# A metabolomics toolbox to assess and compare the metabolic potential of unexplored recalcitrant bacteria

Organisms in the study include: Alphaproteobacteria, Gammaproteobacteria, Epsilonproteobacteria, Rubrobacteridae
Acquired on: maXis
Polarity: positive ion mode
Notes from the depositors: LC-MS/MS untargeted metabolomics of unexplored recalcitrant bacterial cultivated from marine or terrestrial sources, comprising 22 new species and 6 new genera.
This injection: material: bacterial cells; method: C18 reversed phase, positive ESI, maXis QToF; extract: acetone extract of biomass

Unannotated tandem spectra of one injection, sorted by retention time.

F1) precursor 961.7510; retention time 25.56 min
961.7507 <100>
626.4365 <5>
626.9391 <3>

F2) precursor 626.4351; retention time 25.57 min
626.4352 <100>
309.2786 <1>

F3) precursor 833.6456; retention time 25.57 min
833.6451 <100>
833.5564 <1>

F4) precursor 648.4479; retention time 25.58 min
648.4482 <100>
613.4275 <2>
613.9269 <2>
607.4715 <2>

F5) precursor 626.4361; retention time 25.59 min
626.4355 <100>
309.2797 <1>

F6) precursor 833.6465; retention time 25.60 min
833.6463 <100>
833.5570 <1>

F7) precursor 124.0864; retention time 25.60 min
124.0870 <100>
64.9271 <13>
122.0963 <11>
62.9288 <8>
83.0604 <3>

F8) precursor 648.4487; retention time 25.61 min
648.4484 <100>
613.4253 <1>
613.9292 <1>
607.4686 <1>
309.2795 <1>

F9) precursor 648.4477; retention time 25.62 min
648.4479 <100>
309.2795 <1>
613.4290 <1>

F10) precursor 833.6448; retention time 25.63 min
833.6452 <100>
833.5571 <1>

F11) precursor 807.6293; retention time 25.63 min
807.6290 <100>
807.5581 <3>
808.0597 <2>

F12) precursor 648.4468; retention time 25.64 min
648.4476 <100>
309.2789 <1>
